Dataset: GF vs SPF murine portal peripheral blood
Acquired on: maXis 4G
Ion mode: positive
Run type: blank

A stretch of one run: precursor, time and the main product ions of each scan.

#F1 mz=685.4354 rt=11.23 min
685.4304 [1000];
184.0752 [441];
82.0733 [114];
133.0605 [105];
394.1290 [94];
311.1458 [85];
395.1602 [85];
354.1928 [82];
207.0316 [78];
247.2502 [78];
299.0586 [78];
341.1165 [78];
426.9388 [76];
205.1150 [73];
371.1032 [73];
428.1544 [73];
683.7664 [71];
361.2777 [69];
253.1016 [67];
325.2816 [65];
381.1434 [62];
381.1915 [62];
646.1729 [62];
226.0614 [60];
266.9983 [60];
437.7442 [60];
613.3361 [60];
166.0674 [58];
353.2914 [58];
556.7719 [58];
627.3433 [58];
570.3906 [53];
149.0023 [51];
194.0850 [47];
439.1833 [47];
632.1821 [45]

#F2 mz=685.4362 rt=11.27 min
685.4358 [1000];
184.0722 [472];
433.2753 [81];
379.3202 [74];
668.8799 [71];
355.1773 [68];
156.0046 [63];
683.5373 [63];
195.1009 [58];
491.4103 [57];
137.0566 [55];
198.0024 [55];
353.2887 [55];
114.1180 [52];
239.0853 [52];
301.1470 [52];
496.2537 [52];
260.2630 [49];
370.0642 [49];
205.1390 [47];
360.0300 [46];
677.9061 [46];
298.2679 [44];
216.9819 [41];
194.0842 [39];
435.3054 [39];
633.3936 [39];
666.4114 [38];
517.4528 [36];
464.2945 [35];
239.1507 [32];
552.3428 [32];
238.1489 [28];
672.5925 [27];
205.0823 [25];
680.0947 [22]

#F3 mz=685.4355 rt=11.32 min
685.4331 [1000];
184.0735 [300];
354.2902 [99];
683.9180 [87];
665.4775 [77];
213.0924 [70];
679.7510 [65];
683.4254 [61];
371.1121 [54];
506.3633 [54];
86.0955 [53];
262.2556 [53];
264.0419 [51];
124.9980 [47];
441.2292 [47];
378.1726 [46];
299.0632 [43];
667.4755 [43];
251.1218 [42];
452.1322 [42];
133.0903 [41];
181.0836 [41];
261.0265 [41];
509.1067 [41];
415.2876 [39];
419.3093 [39];
123.1148 [38];
207.9476 [38];
263.2543 [38];
314.2664 [38];
384.1365 [38];
353.2875 [37];
467.2979 [37];
659.4406 [35];
682.9047 [35];
683.3861 [34]

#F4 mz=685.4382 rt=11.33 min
685.4355 [1000];
184.0736 [268];
149.1348 [59];
683.4332 [45];
121.0159 [43];
481.2784 [43];
429.8480 [42];
509.0515 [42];
200.0364 [39];
301.9073 [38];
349.7383 [38];
496.3510 [37];
184.1071 [35];
133.1040 [34];
147.0715 [33];
420.2489 [33];
137.0600 [32];
322.0769 [32];
499.2741 [32];
643.1745 [32];
682.9592 [32];
223.0884 [31];
237.0711 [30];
199.0904 [29];
251.1584 [29];
311.0583 [29];
682.3655 [29];
672.4413 [28];
284.2650 [27];
342.3084 [27];
469.2613 [27];
576.3687 [27];
667.5464 [27];
682.4017 [27];
187.0112 [26];
436.1674 [26]

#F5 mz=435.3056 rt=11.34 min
184.0731 [1000];
435.3043 [466];
125.0017 [278];
433.2627 [208];
367.1970 [206];
86.0986 [178];
264.2716 [175];
211.0884 [173];
145.0152 [168];
414.7580 [160];
163.0152 [153];
167.0328 [153];
205.0238 [153];
208.0420 [148];
185.0797 [145];
224.1350 [143];
224.0768 [133];
241.0571 [133];
155.9970 [130];
180.9788 [123];
196.0611 [123];
175.0249 [120];
385.2276 [118];
393.3043 [118];
166.0604 [110];
426.8014 [108];
271.1609 [105];
181.9893 [103];
240.1033 [103];
243.0969 [103];
349.1660 [103];
266.0087 [98];
135.0276 [95];
301.1714 [95];
135.1198 [93];
393.2803 [93]

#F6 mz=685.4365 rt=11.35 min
685.4366 [1000];
184.0745 [248];
632.9416 [52];
295.1592 [47];
566.8574 [47];
631.5334 [45];
207.0404 [44];
678.4167 [42];
482.3133 [41];
138.0887 [40];
111.1137 [39];
148.9830 [39];
522.8568 [39];
168.1034 [37];
222.0914 [37];
185.0728 [36];
397.1791 [36];
124.9946 [34];
281.1342 [34];
288.1564 [34];
356.0688 [34];
482.4531 [34];
133.0894 [33];
589.4742 [33];
682.5306 [33];
162.0668 [32];
310.3055 [31];
137.0096 [30];
241.1013 [27];
521.4041 [27];
683.3607 [27];
169.9093 [26];
671.6846 [26];
260.0707 [24];
327.0671 [24];
665.3655 [23]

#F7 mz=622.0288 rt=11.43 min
622.0287 [1000];
184.0765 [150];
539.9995 [94];
254.9249 [71];
477.9875 [63];
243.9431 [62];
558.0063 [45];
478.3293 [42];
333.9500 [39];
95.0824 [36];
272.9306 [35];
212.9158 [34];
614.5087 [33];
269.0001 [30];
228.9737 [29];
331.9564 [28];
209.9491 [28];
224.9801 [28];
256.0173 [28];
137.1320 [27];
289.9404 [26];
185.0723 [26];
228.9123 [26];
393.9980 [26];
269.9360 [25];
207.9187 [24];
248.9180 [24];
265.9425 [24];
270.9871 [24];
413.9880 [24];
477.9295 [24];
259.1766 [23];
283.9088 [23];
285.2771 [23];
251.9216 [23];
245.9328 [22]

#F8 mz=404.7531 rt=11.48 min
184.0736 [1000];
264.2702 [511];
331.2191 [136];
124.9998 [122];
313.2063 [80];
265.2720 [70];
354.2110 [66];
398.3433 [60];
377.3096 [58];
297.1922 [50];
370.3104 [49];
153.0212 [47];
384.3329 [47];
402.3463 [44];
363.1835 [43];
163.0119 [42];
223.0575 [42];
111.1226 [41]

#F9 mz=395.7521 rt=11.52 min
184.0721 [1000];
264.2704 [590];
86.1024 [322];
185.0813 [264];
385.8425 [213];
176.9880 [180];
131.0027 [155];
338.3422 [155];
174.9894 [146];
201.0258 [146];
291.1912 [146];
331.1766 [146];
385.3320 [146];
166.0639 [142];
268.1229 [142];
173.0097 [134];
203.0176 [134];
110.1031 [130];
181.0444 [130];
163.0119 [125];
178.9999 [121];
260.0178 [121];
156.9568 [113];
387.7833 [113];
250.2560 [109];
164.9996 [105];
351.1898 [100];
184.9866 [96];
260.1022 [96];
102.0933 [92];
170.9988 [92];
367.2032 [92];
125.0016 [88];
189.0098 [88];
188.9790 [84];
332.1778 [79]

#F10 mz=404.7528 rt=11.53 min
184.0744 [1000];
264.2702 [396];
124.9997 [187];
331.2146 [93];
93.0668 [88];
398.3446 [81];
265.2754 [78];
337.1610 [60];
221.0835 [57];
346.2023 [54];
185.0754 [53];
166.0643 [49];
353.6678 [49];
339.1815 [46];
377.3341 [46];
295.1891 [45];
86.0965 [44];
87.0995 [44];
121.1050 [44];
125.0984 [44];
336.2747 [44];
184.0254 [43];
246.0841 [43];
154.9587 [41]

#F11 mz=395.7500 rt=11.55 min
184.0735 [1000];
264.2708 [644];
152.1530 [322];
163.0173 [322];
185.0797 [308];
266.2719 [236];
375.3655 [216];
349.1896 [207];
170.9977 [202];
149.0225 [183];
166.1656 [183];
179.0111 [168];
172.9977 [163];
186.0049 [163];
370.3376 [163];
279.2501 [159];
170.0867 [154];
337.2064 [154];
125.0005 [144];
177.9857 [144];
299.1236 [144];
203.0188 [139];
246.0810 [139];
262.2544 [139];
368.1989 [139];
250.2501 [135];
307.2162 [135];
367.2065 [130];
283.2597 [120];
154.0185 [115];
199.0220 [115];
351.1849 [111];
331.1766 [106];
370.6833 [91];
265.2614 [87];
216.1362 [82]

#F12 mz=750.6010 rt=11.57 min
184.0737 [1000];
146.9828 [238];
750.5996 [179];
551.5012 [100];
573.4846 [88];
185.0794 [75];
125.0026 [70];
86.0971 [67];
239.2364 [64];
748.6076 [60];
361.2760 [58];
747.6057 [46];
697.4775 [45]

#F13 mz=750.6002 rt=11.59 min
184.0749 [1000];
750.6006 [177];
146.9833 [175];
185.0770 [104];
125.0009 [96];
573.4839 [84];
551.5003 [79];
361.2769 [58];
86.0978 [54];
748.5950 [48];
392.3003 [43]

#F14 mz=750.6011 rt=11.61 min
184.0746 [1000];
750.6006 [227];
146.9829 [189];
361.2726 [123];
86.0971 [114];
185.0751 [85];
551.5049 [66];
124.9991 [55];
392.2902 [47];
573.4891 [45];
747.6080 [41];
748.5992 [41]

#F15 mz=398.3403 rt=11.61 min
184.0747 [1000];
339.2215 [250];
264.2611 [216];
313.2110 [112];
124.9988 [97];
265.2697 [83];
127.0061 [76];
186.0827 [74];
263.9503 [74];
239.1579 [70];
265.1997 [70];
123.1193 [68];
170.0428 [66];
96.0808 [65];
250.2452 [65];
176.9874 [63];
333.1816 [63];
172.9884 [61];
206.0882 [61];
302.1042 [59];
140.9810 [55];
148.9733 [53];
185.0715 [53];
321.2011 [53];
391.2737 [53];
311.2936 [47];
97.0982 [46];
357.2352 [46];
213.0845 [44];
214.9044 [44];
318.1761 [44];
133.0638 [42]

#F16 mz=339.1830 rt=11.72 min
181.0516 [1000];
322.3192 [980];
321.3259 [878];
109.1046 [816];
107.0886 [796];
219.0233 [755];
88.0766 [735];
153.0198 [714];
113.9929 [694];
125.0978 [674];
139.1505 [674];
174.9901 [674];
177.1638 [653];
95.0888 [633];
131.0021 [633];
303.3267 [633];
139.1094 [612];
198.9931 [612];
202.9551 [612];
233.2293 [612];
201.1180 [592];
165.0293 [572];
170.9989 [531];
185.0140 [531];
184.9873 [449];
189.0056 [347]

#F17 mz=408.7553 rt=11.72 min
184.0730 [1000];
264.2712 [438];
189.0069 [244];
86.0964 [223];
354.1936 [131];
199.0086 [108];
339.1738 [106];
357.1911 [106];
337.1627 [97];
163.0180 [87];
358.1858 [71];
151.0111 [68];
140.9861 [65];
213.0419 [65];
143.0033 [61];
181.0262 [59];
257.9965 [53];
398.8391 [51];
359.1853 [50];
335.1490 [49];
185.0110 [48];
201.0226 [46];
145.0181 [44];
112.9930 [44];
85.1066 [42];
190.0173 [41];
210.0733 [41];
265.2727 [41];
126.9806 [40]

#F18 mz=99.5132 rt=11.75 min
97.0120 [1000];
88.0058 [600];
98.0112 [345];
89.0013 [195]

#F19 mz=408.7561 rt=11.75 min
184.0745 [1000];
125.0013 [230];
264.2652 [219];
163.0146 [209];
342.7800 [166];
203.0211 [151];
354.1994 [144];
174.9884 [132];
189.0052 [123];
86.0977 [122];
256.0266 [117];
339.1871 [117];
337.1541 [110];
293.1501 [106];
186.0840 [99];
170.9960 [93];
213.0402 [93];
143.0000 [89];
359.1929 [89];
265.2730 [85];
199.0060 [82];
334.1659 [82];
155.0128 [81];
357.1912 [81];
199.0299 [72];
336.1839 [72];
97.1044 [70];
267.0859 [70];
368.3947 [70];
316.0224 [65];
207.0627 [64];
237.0611 [64];
358.1910 [64];
227.9943 [61];
186.0109 [60];
191.0064 [58]

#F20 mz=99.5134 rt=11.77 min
97.0117 [1000];
78.9988 [429];
98.0064 [331];
88.0036 [124]

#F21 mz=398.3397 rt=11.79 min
264.2688 [1000];
184.0751 [538];
339.2218 [459];
265.2730 [221];
179.9941 [157];
182.9380 [149];
137.0929 [142];
148.0531 [128];
81.0708 [125];
335.9827 [110];
86.1054 [107];
314.1573 [107];
250.2480 [103];
275.1919 [100];
266.1513 [93];
163.0182 [89];
338.1633 [89];
83.0877 [85];
197.0549 [85];
340.2091 [85];
170.9955 [78];
207.0658 [75];
353.6790 [71];
396.3247 [68];
127.1321 [64];
357.2356 [64];
329.9428 [53];
313.2037 [50];
340.4221 [46]

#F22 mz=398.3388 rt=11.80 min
184.0735 [1000];
357.2305 [302];
339.2176 [272];
121.1085 [213];
83.0875 [180];
396.4389 [173];
125.1205 [169];
86.0965 [158];
155.0341 [154];
264.2727 [151];
185.0543 [132];
282.1266 [132];
166.0661 [125];
358.2437 [121];
114.0061 [107];
281.2885 [103];
262.2390 [99];
269.1385 [99];
331.2391 [99];
313.2124 [92];
257.1628 [88];
332.2131 [88];
359.2313 [66];
349.2276 [55]

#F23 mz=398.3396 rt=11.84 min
184.0707 [1000];
264.2670 [594];
339.2177 [297];
125.0006 [251];
166.0666 [218];
161.0128 [184];
343.2326 [184];
357.2310 [176];
313.2007 [172];
81.0702 [151];
164.0208 [138];
398.3408 [138];
85.1043 [130];
185.0130 [121];
180.9965 [117];
127.0051 [105];
242.9606 [96];
321.2270 [88];
211.1324 [79];
340.2101 [46]

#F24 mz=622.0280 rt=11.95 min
622.0323 [1000];
184.0722 [133];
477.9823 [120];
225.9310 [90];
336.9475 [80];
290.9278 [75];
267.9440 [73];
540.0327 [63];
232.9207 [62];
391.9810 [58];
185.0779 [57];
224.9232 [57];
229.9256 [57];
227.9870 [55];
163.0070 [52];
242.9248 [52];
619.3920 [52];
558.0334 [48];
205.9262 [47];
455.2106 [47];
352.9501 [44];
413.9818 [43];
478.9867 [43];
146.9802 [42];
222.9214 [42];
456.0014 [42];
132.9708 [41];
184.9698 [41];
620.4050 [41];
289.9496 [39];
227.9268 [38];
292.9197 [38];
293.9373 [38];
311.9358 [38];
602.6143 [38];
123.0802 [37]

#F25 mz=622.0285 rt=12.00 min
622.0287 [1000];
184.0732 [123];
393.9747 [87];
243.9410 [79];
540.0032 [77];
477.9794 [65];
455.9904 [63];
287.9475 [60];
620.4122 [59];
274.9298 [52];
228.9164 [51];
289.9406 [51];
237.1136 [49];
245.9400 [48];
290.9313 [45];
541.0115 [40];
226.9703 [39];
269.9956 [39];
475.9929 [39];
558.0438 [38];
311.9483 [33];
619.5286 [32];
296.0848 [31];
254.9256 [30];
415.9605 [30];
229.9251 [29];
267.9382 [29];
616.3809 [29];
351.0326 [28];
526.2732 [28];
210.9178 [26];
212.9219 [25];
195.9097 [24];
248.9185 [24];
327.9607 [24];
434.9649 [24]

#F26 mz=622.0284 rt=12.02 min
622.0282 [1000];
184.0710 [124];
558.0099 [112];
212.9153 [106];
226.9196 [96];
245.9349 [88];
229.9212 [81];
210.9165 [72];
619.4119 [67];
86.0954 [65];
249.9341 [64];
351.9581 [63];
290.9256 [59];
186.9674 [57];
229.9584 [54];
123.1163 [51];
168.9719 [51];
540.0034 [50];
393.9724 [47];
187.9461 [45];
394.7825 [44];
185.9465 [43];
309.9517 [42];
242.9336 [41];
227.9225 [39];
413.9637 [39];
203.9671 [37];
223.9379 [37];
391.9705 [35];
455.9977 [35];
133.0928 [34];
149.9477 [34];
228.9044 [34];
138.0949 [33];
251.9405 [33];
512.0188 [33]

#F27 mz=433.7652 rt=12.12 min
184.0733 [1000];
140.9863 [192];
272.9835 [177];
268.0909 [169];
427.2971 [164];
359.1810 [159];
202.9998 [141];
157.0164 [138];
192.0065 [133];
361.1692 [131];
238.0841 [120];
187.0073 [118];
211.0009 [118];
227.0342 [113];
221.0314 [110];
349.1961 [110];
161.9809 [103];
283.0776 [103];
364.1782 [103];
136.9592 [100];
163.1523 [100];
185.0646 [100];
153.0906 [97];
182.0591 [97];
312.9557 [97];
170.9750 [95];
199.9385 [95];
270.2244 [95];
390.4145 [95];
406.2806 [95];
183.0390 [92];
201.0776 [92];
201.0464 [90];
247.0149 [90];
299.1009 [90];
331.1819 [90]

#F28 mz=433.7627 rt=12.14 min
184.0728 [1000];
86.0978 [518];
179.0141 [289];
163.0151 [229];
223.0250 [220];
249.0569 [213];
426.8084 [213];
234.0852 [200];
361.1696 [187];
211.0219 [184];
136.9906 [180];
183.0436 [174];
85.0308 [171];
168.0458 [171];
227.0270 [167];
426.3085 [167];
181.0290 [157];
264.2677 [154];
157.0185 [151];
188.9942 [151];
191.0357 [151];
200.9658 [148];
360.6991 [144];
333.0393 [141];
130.9990 [131];
342.2095 [128];
125.0037 [125];
274.0014 [125];
424.8024 [125];
133.0775 [121];
138.9235 [121];
163.9913 [121];
177.0229 [121];
178.9810 [121];
186.0850 [121];
215.0274 [121]

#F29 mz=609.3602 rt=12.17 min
609.3630 [1000];
252.2579 [100];
264.2725 [100];
184.0720 [60];
267.0013 [53];
290.1067 [52];
229.0213 [49];
137.0980 [46];
250.2637 [46];
491.2630 [46];
371.1159 [43];
125.0017 [42];
167.1750 [42];
341.3438 [42];
108.0911 [41];
541.6349 [41];
311.3148 [39];
323.0764 [38];
86.0994 [36];
607.3745 [35];
194.0853 [34];
478.3292 [34];
408.1282 [31];
265.2138 [28];
606.5436 [28];
359.1965 [25];
324.2890 [24];
563.5211 [22];
606.7099 [22]

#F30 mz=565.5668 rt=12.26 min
310.3103 [1000];
282.2796 [999];
565.5635 [637];
309.3248 [351];
299.3070 [271];
283.2804 [256];
327.3375 [250];
281.2976 [158];
311.3141 [158];
104.1105 [68];
205.8339 [61];
123.0472 [54];
288.1078 [54];
244.1466 [53];
311.2856 [53];
187.0273 [47];
375.0328 [47];
308.2859 [45];
464.4570 [45];
124.9933 [43];
252.2646 [41]

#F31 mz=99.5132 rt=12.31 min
88.0057 [1000];
97.0119 [782];
79.9979 [187];
98.0063 [187];
97.1152 [57]

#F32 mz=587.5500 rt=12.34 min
587.5474 [1000];
365.1490 [53];
133.0826 [47];
504.3422 [46];
287.2581 [43];
555.3906 [40];
165.0954 [36];
242.9392 [35];
504.2788 [34];
494.9473 [33];
125.0967 [32];
207.0596 [32];
110.0572 [31];
302.1300 [31];
368.3261 [31];
117.0900 [30];
181.0813 [30];
401.2087 [30];
465.2329 [30];
211.0209 [29];
448.2680 [29];
213.0221 [27];
256.1644 [26];
584.3898 [26];
105.0920 [24];
201.1216 [24];
473.4024 [23];
184.0813 [21];
430.2126 [21];
275.1122 [19];
580.8568 [15]

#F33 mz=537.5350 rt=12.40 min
282.2787 [1000];
537.5341 [517];
281.2952 [228];
283.2823 [225];
299.3096 [138]

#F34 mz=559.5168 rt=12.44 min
559.5168 [1000];
282.2742 [28];
310.3100 [22];
145.1001 [13];
557.2664 [12];
367.1975 [10];
557.4724 [10];
269.1342 [10];
557.8437 [9];
196.0685 [9];
445.3668 [8];
263.3283 [8];
277.2249 [8];
300.0085 [8];
461.3566 [7];
557.5549 [7];
83.0879 [7];
279.2201 [7];
309.2936 [7];
161.0967 [7];
163.0193 [6];
368.1515 [6];
184.0654 [6];
345.1531 [6];
425.3182 [6];
505.9974 [6];
493.7066 [6];
503.7975 [6];
392.3606 [5];
502.2489 [5];
309.3221 [5]

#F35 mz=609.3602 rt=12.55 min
609.3612 [1000];
262.2614 [106];
170.0583 [54];
282.2761 [49];
538.0748 [49];
487.4912 [45];
588.5834 [43];
301.1437 [41];
109.0670 [39];
299.0573 [39];
603.5395 [39];
598.2807 [38];
279.1158 [37];
485.3223 [37];
324.2823 [36];
607.3392 [36];
224.1032 [34];
283.2632 [30];
297.0906 [30];
606.4711 [30];
375.2125 [29];
506.2662 [29];
606.4104 [29];
590.5811 [28];
591.3641 [27];
209.0755 [26];
465.0908 [26];
563.3611 [26];
572.5667 [26];
184.0742 [25];
310.3108 [25];
589.3525 [25];
355.1492 [23];
607.3781 [23];
523.0485 [20];
522.5778 [18]

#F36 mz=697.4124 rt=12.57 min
697.4106 [1000];
333.2046 [137];
184.0747 [88];
369.3690 [68];
694.9387 [47];
464.2156 [44];
375.1747 [41];
126.0315 [37];
381.3224 [36];
694.6057 [36];
565.5268 [35];
676.6067 [35];
677.6298 [32];
694.6472 [32];
228.0991 [31];
303.1873 [31];
677.5757 [31];
184.0459 [30];
447.2287 [29];
619.3921 [29];
212.0228 [28];
311.2230 [28];
229.1928 [27];
237.1127 [27];
272.1532 [27];
695.3630 [27];
111.0825 [27];
173.1262 [27];
297.1263 [27];
675.6140 [27];
419.2016 [26];
596.3428 [26];
287.1079 [25];
551.5176 [25];
584.1995 [25];
255.0765 [24]

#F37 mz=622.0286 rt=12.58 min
622.0301 [1000];
540.0063 [153];
264.2658 [124];
604.6060 [119];
184.0733 [98];
227.9255 [75];
265.2732 [66];
265.9398 [57];
605.6136 [55];
351.9597 [47];
475.9828 [41];
86.0979 [39];
186.9642 [38];
247.9347 [38];
189.0036 [37];
246.9182 [36];
310.0155 [33];
620.4034 [33];
171.0087 [33];
177.1111 [32];
250.2550 [32];
558.0203 [31];
269.9359 [29];
282.2815 [29];
394.9786 [29];
331.9546 [27];
211.0051 [26];
248.9193 [26];
478.9788 [26];
168.9498 [25];
282.3079 [25];
288.9305 [25];
253.2743 [25];
209.9342 [24];
243.9400 [24];
479.2869 [24]

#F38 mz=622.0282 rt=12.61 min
622.0283 [1000];
264.2675 [197];
604.6050 [168];
184.0713 [85];
246.9261 [76];
605.5976 [73];
265.2731 [68];
329.9597 [61];
290.9268 [60];
619.3936 [60];
282.2767 [50];
413.9720 [43];
311.9373 [42];
475.9807 [41];
541.0018 [39];
186.9684 [38];
336.9440 [38];
477.9773 [37];
243.9511 [36];
540.0010 [36];
121.0912 [32];
620.4399 [32];
602.5818 [31];
205.9748 [30];
274.9342 [30];
226.9092 [30];
371.9837 [28];
437.2747 [26];
208.9280 [25];
232.9259 [25];
268.2635 [25];
202.9768 [24];
244.9172 [24];
287.9437 [24];
496.0202 [24];
513.4641 [24]

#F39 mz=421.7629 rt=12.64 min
337.1686 [1000];
184.0749 [413];
86.0971 [396];
163.0154 [255];
339.1684 [254];
225.0415 [253];
338.1721 [216];
153.0211 [206];
181.0237 [164];
334.1689 [141];
125.0011 [105];
189.0071 [104];
169.0264 [103];
191.0011 [103];
174.9924 [99];
170.9938 [97];
172.9891 [94];
198.9991 [89];
213.0198 [87];
223.0761 [86];
215.0265 [81];
335.1611 [81];
187.0067 [80];
258.0042 [80];
166.9990 [78];
171.0339 [76];
185.0126 [75];
226.0457 [73];
281.0920 [73];
168.9926 [72];
314.0337 [70];
122.9748 [62];
235.0964 [62];
340.1678 [61];
140.9930 [58];
176.9912 [58]

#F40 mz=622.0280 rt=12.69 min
622.0291 [1000];
264.2696 [359];
604.6036 [208];
540.0110 [180];
265.2687 [170];
605.6097 [89];
477.9911 [83];
574.6072 [78];
274.9330 [77];
289.9379 [71];
184.0722 [61];
246.9225 [56];
252.2683 [56];
620.4208 [53];
602.5795 [52];
269.9363 [50];
285.9550 [49];
290.9282 [48];
251.0912 [46];
455.9875 [45];
287.9484 [44];
227.9940 [43];
603.5867 [40];
558.0267 [38];
282.2834 [37];
309.9556 [37];
619.3899 [37];
125.1320 [36];
215.0355 [36];
226.9160 [35];
382.3908 [35];
584.5855 [35];
586.5855 [35];
111.1142 [34];
188.9859 [34];
242.9306 [34]
